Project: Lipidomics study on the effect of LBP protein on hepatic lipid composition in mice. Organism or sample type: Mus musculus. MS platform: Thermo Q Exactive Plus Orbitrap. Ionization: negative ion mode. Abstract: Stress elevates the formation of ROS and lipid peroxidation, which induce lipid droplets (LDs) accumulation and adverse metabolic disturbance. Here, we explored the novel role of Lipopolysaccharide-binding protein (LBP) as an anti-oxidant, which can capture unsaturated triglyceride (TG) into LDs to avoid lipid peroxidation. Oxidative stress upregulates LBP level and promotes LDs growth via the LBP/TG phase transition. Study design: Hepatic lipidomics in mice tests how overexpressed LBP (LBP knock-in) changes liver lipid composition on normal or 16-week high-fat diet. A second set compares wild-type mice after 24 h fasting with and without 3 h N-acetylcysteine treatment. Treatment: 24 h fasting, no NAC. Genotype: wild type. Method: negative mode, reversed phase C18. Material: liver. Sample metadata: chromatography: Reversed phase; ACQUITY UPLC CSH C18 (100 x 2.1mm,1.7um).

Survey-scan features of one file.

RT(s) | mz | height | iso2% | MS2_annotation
675 | 764.5600 | 1.2e6 | - |
676 | 794.5710 | 2.2e7 | 14 |
676 | 662.5737 | 5.5e6 | 11 | C41H76NO5-
676 | 652.5448 | 2.2e6 | - |
676 | 653.5479 | 2.0e6 | 18 |
676 | 862.5585 | 1.4e6 | 14 |
676 | 778.5765 | 1.2e6 | 18 | C45H82NO7P [M-H]-
676 | 679.5634 | 1.1e6 | 10 |
679 | 1482.9052 | 5.8e6 | 40 |
682 | 843.6606 | 8.8e6 | 16 | SM 41:2;O2, C46H91N2O6P [M+HCOO]-
682 | 688.5890 | 5.1e6 | 12 |
682 | 852.6574 | 1.8e6 | 17 | C49H90NO10-
682 | 678.5601 | 1.2e6 | - |
682 | 875.6865 | 1.1e6 | 16 |
684 | 849.6710 | 1.0e6 | 14 | C46H94N2O9P-
686 | 817.6449 | 9.9e6 | 14 | C45H90N2O8P-
686 | 828.5926 | 1.0e6 | - |
687 | 802.5758 | 8.4e6 | 19 | C47H82NO7P [M-H]-
689 | 778.5762 | 9.7e6 | 13 | C45H81NO7P-
690 | 612.5578 | 3.2e6 | 10 |
693 | 1187.7500 | 2.5e6 | 25 |
700 | 804.5922 | 2.5e6 | 16 | C47H83NO7P-
700 | 780.5917 | 1.9e6 | 14 |
700 | 650.5741 | 1.0e6 | - | C40H76NO5-
701 | 624.5578 | 7.1e6 | 9 | C38H74NO5-
701 | 614.5291 | 2.4e6 | 31 |
701 | 641.5482 | 1.6e6 | 8 |
708 | 778.5762 | 1.0e7 | - | C45H82NO7P [M-H]-
708 | 676.5890 | 2.5e6 | 11 | C42H78NO5-
708 | 728.5606 | 1.6e6 | - | C41H79NO7P-
710 | 814.6421 | 1.5e6 | 13 | C46H88NO10-
710 | 846.6687 | 1.2e6 | - | C47H92NO11-
711 | 1016.7271 | 3.9e6 | 19 | C55H102NO15-
711 | 650.5737 | 1.4e6 | 11 | C40H76NO5-
714 | 857.6753 | 1.5e8 | 16 | C48H94N2O8P-
714 | 925.6638 | 4.2e6 | 17 | C49H95N2NaO10P-
714 | 1670.3528 | 2.5e6 | 65 |
714 | 797.6518 | 1.8e6 | 15 |
714 | 214.4189 | 1.7e6 | - |
714 | 860.6385 | 1.1e6 | - |
714 | 834.6240 | 1.0e6 | - | PC 36:0, C44H88NO8P [M+HCOO]-
715 | 990.7112 | 3.4e6 | 18 | C53H100NO15-
717 | 1644.3375 | 1.4e6 | 66 |
718 | 831.6602 | 1.4e8 | 15 |
718 | 771.6362 | 2.2e6 | 11 |
718 | 1618.3205 | 1.8e6 | 57 |
718 | 207.9150 | 1.7e6 | - |
718 | 733.5441 | 1.4e6 | 13 |
718 | 689.5363 | 1.0e6 | 13 |
719 | 683.5283 | 5.7e6 | 9 |
719 | 780.5917 | 4.8e6 | 16 | C45H83NO7P-
719 | 899.6477 | 3.9e6 | 16 |
719 | 293.1758 | 2.0e6 | - | C17H25O4-
719 | 682.5316 | 1.3e6 | - |
722 | 754.5758 | 1.7e6 | - | C43H81NO7P-
724 | 709.5442 | 5.3e6 | 9 |
724 | 665.5369 | 1.3e6 | 11 |
724 | 708.5474 | 1.2e6 | - |
725 | 638.5735 | 1.3e6 | 11 |
728 | 769.6234 | 1.4e6 | - |
732 | 756.5916 | 1.7e6 | - | C43H84NO7P [M-H]-
733 | 664.5889 | 4.3e7 | 10 | C41H78NO5-
733 | 654.5605 | 8.0e6 | - |
733 | 772.5866 | 5.4e6 | 13 | PE 38:1, C43H84NO8P [M-H]-
733 | 732.5769 | 1.5e6 | 8 |
735 | 638.5733 | 5.7e7 | 10 |
735 | 628.5448 | 1.2e7 | 32 |
735 | 655.5638 | 7.8e6 | 16 |
735 | 677.5838 | 1.0e6 | - |
736 | 706.5608 | 2.9e6 | 9 |
736 | 752.5507 | 2.4e6 | 20 |
737 | 854.6732 | 1.5e7 | 16 | C49H92NO10-
737 | 922.6611 | 1.9e6 | 19 |
737 | 844.6445 | 1.8e6 | - |
739 | 859.6904 | 2.5e6 | 15 |
740 | 690.6042 | 8.9e7 | 12 | C43H80NO5-
740 | 680.5762 | 8.8e6 | 38 |
740 | 707.5947 | 5.3e6 | 13 |
740 | 758.5921 | 4.2e6 | 12 | C44H81NNaO7-
740 | 804.5820 | 3.7e6 | 16 |
740 | 644.5990 | 1.3e6 | 10 | C42H78NO3-
740 | 729.6151 | 1.1e6 | 12 |
742 | 828.6578 | 1.9e7 | 16 |
742 | 896.6445 | 2.1e6 | 15 |
742 | 818.6292 | 1.5e6 | 37 |
743 | 833.6754 | 2.1e6 | 14 | C46H94N2O8P-
744 | 664.5891 | 3.0e7 | 11 | C41H78NO5-
744 | 654.5607 | 4.4e6 | 33 |
744 | 732.5767 | 2.3e6 | 10 |
744 | 778.5662 | 1.7e6 | 17 |
747 | 871.6919 | 2.0e6 | 16 |
748 | 1004.7271 | 1.6e6 | 20 | C54H102NO15-
751 | 845.6756 | 6.2e7 | 15 | C46H93N2O6P [M+HCOO]-
751 | 913.6637 | 3.9e6 | 15 |
751 | 877.7023 | 1.5e6 | 16 |
751 | 785.6519 | 1.0e6 | 11 |
760 | 640.5893 | 1.6e6 | 10 | C39H78NO5-
762 | 710.6310 | 4.8e6 | 13 | C43H84NO6-
762 | 700.6022 | 1.2e6 | 39 |
764 | 692.6205 | 1.4e6 | 12 | C43H82NO5-
765 | 678.6044 | 2.7e7 | 12 | C42H80NO5-
765 | 668.5764 | 5.7e6 | 37 |
765 | 695.5947 | 3.4e6 | 11 |
765 | 746.5923 | 2.6e6 | 12 |
765 | 684.6153 | 2.6e6 | 11 | C41H82NO6-
765 | 792.5823 | 2.6e6 | 20 |
769 | 652.5891 | 2.2e7 | 11 |
769 | 642.5606 | 4.8e6 | 35 |
769 | 720.5765 | 2.4e6 | 10 |
769 | 766.5684 | 2.2e6 | 19 |
774 | 842.6733 | 8.2e6 | 17 | C48H92NO10-
774 | 910.6609 | 1.2e6 | 19 |
774 | 832.6446 | 1.0e6 | 44 |
775 | 847.6912 | 1.0e6 | 12 | C47H96N2O8P-
776 | 746.5923 | 1.8e6 | 13 | C43H81NNaO7-
776 | 792.5824 | 1.3e6 | 20 |
778 | 678.6044 | 2.1e7 | 12 | C42H80NO5-
778 | 668.5764 | 5.4e6 | - |
778 | 695.5948 | 3.2e6 | 12 |
779 | 1018.7426 | 4.2e6 | 24 | C55H104NO15-
779 | 685.5439 | 1.7e6 | 10 |
783 | 859.6911 | 9.7e7 | 16 |
783 | 927.6795 | 5.2e6 | 18 | C49H97N2NaO10P-
783 | 1674.3844 | 1.7e6 | 56 |
783 | 799.6671 | 1.2e6 | 15 |
783 | 214.9228 | 1.1e6 | - |
796 | 692.6198 | 3.6e8 | 12 | C43H82NO5-
796 | 682.5921 | 2.1e7 | 36 |
796 | 709.6103 | 9.4e6 | 11 |
796 | 760.6075 | 7.2e6 | 15 | C44H83NNaO7-
796 | 806.5979 | 5.3e6 | 22 |
796 | 646.6148 | 4.9e6 | 10 | C42H80NO3-
796 | 1340.2413 | 1.7e6 | 54 |
796 | 731.6302 | 1.3e6 | - |
797 | 698.6302 | 1.6e6 | - | C42H84NO6-
801 | 666.6044 | 2.1e8 | 11 | C41H80NO5-
801 | 656.5764 | 1.5e7 | 34 |
801 | 734.5922 | 5.1e6 | 11 | C42H81NNaO7-
801 | 620.5991 | 2.9e6 | 15 |
801 | 705.6144 | 1.1e6 | 11 |
802 | 780.5819 | 4.2e6 | 24 |
804 | 856.6889 | 1.3e7 | 15 | C49H94NO10-
804 | 924.6770 | 1.8e6 | 16 | C50H95NNaO12-
804 | 846.6598 | 1.4e6 | 39 |
806 | 861.7058 | 1.6e6 | 13 | C48H98N2O8P-
815 | 873.7075 | 4.4e6 | 18 |
819 | 694.6350 | 9.7e6 | 12 |
819 | 684.6076 | 3.4e6 | 36 |
819 | 711.6260 | 1.8e6 | - |
821 | 670.5922 | 4.2e6 | 36 |
821 | 795.6007 | 1.2e6 | - |
823 | 668.6206 | 5.8e6 | 10 |
823 | 658.5929 | 1.4e6 | 33 |
826 | 706.6362 | 6.8e6 | 13 | C44H84NO5-
826 | 696.6076 | 1.9e6 | - |
826 | 723.6266 | 1.1e6 | - |
829 | 712.6465 | 4.2e6 | 12 | C43H86NO6-
831 | 680.6197 | 1.5e8 | 12 | C42H82NO5-
831 | 670.5922 | 2.0e7 | 38 |
831 | 697.6103 | 8.5e6 | 11 |
831 | 794.5976 | 7.1e6 | 20 |
831 | 748.6075 | 6.6e6 | 14 |
831 | 634.6145 | 2.2e6 | 7 | C41H80NO3-
841 | 713.5754 | 1.2e6 | 10 |
841 | 265.1478 | 1.1e6 | 3 |
852 | 682.6361 | 2.6e6 | 10 |
855 | 720.6524 | 1.8e6 | 14 | C45H86NO5-
861 | 694.6354 | 2.9e8 | 12 | C43H84NO5-
861 | 684.6076 | 2.5e7 | 38 |
861 | 711.6259 | 1.1e7 | 12 |
861 | 762.6233 | 7.1e6 | 11 | C44H85NNaO7-
861 | 808.6136 | 6.6e6 | 21 |
861 | 648.6304 | 3.8e6 | 10 |
861 | 733.6452 | 1.3e6 | 13 |
879 | 708.6516 | 5.9e6 | 13 | C44H86NO5-
879 | 698.6230 | 1.7e6 | 36 |
880 | 696.6514 | 5.1e6 | 12 | C43H86NO5-
880 | 686.6241 | 1.2e6 | 39 |
887 | 708.6516 | 9.3e6 | 13 | C44H86NO5-
887 | 698.6230 | 2.7e6 | 38 |
887 | 822.6294 | 1.6e6 | 21 |
887 | 725.6419 | 1.5e6 | 14 |
887 | 1495.9649 | 1.1e6 | - |
900 | 1472.9658 | 1.3e6 | - |
901 | 1421.9495 | 6.6e6 | 40 |
906 | 1447.9641 | 4.3e7 | 42 |
906 | 723.4792 | 2.4e6 | - |
908 | 1469.9463 | 2.1e6 | - |
911 | 722.6673 | 1.3e6 | 12 | C45H88NO5-
913 | 1473.9791 | 3.6e6 | - |
927 | 1423.9645 | 3.6e6 | 38 |
928 | 1471.9612 | 1.6e6 | - |
929 | 1449.9786 | 2.0e7 | 40 |
934 | 1475.9946 | 4.2e6 | 42 |
934 | 724.4867 | 1.2e6 | - |
949 | 1452.9984 | 5.7e6 | 15 |
949 | 1425.9803 | 2.0e6 | - |
950 | 1478.0094 | 2.1e6 | 42 |
953 | 725.4943 | 1.3e6 | - |
955 | 231.9313 | 5.0e6 | - |
966 | 1427.9953 | 1.2e6 | 40 |
991 | 954.8506 | 1.2e6 | 22 |
1007 | 930.8508 | 1.3e6 | 21 |
1007 | 956.8664 | 1.0e6 | 22 |
1025 | 932.8664 | 1.3e6 | 21 |
1086 | 248.9730 | 2.2e6 | - |
1156 | 257.8189 | 1.0e6 | - |
1249 | 249.9778 | 3.8e6 | - |
1249 | 235.9258 | 3.2e6 | - |
1249 | 802.5612 | 1.4e6 | - |
1256 | 249.9778 | 1.7e6 | - |
1256 | 235.9258 | 1.4e6 | - |
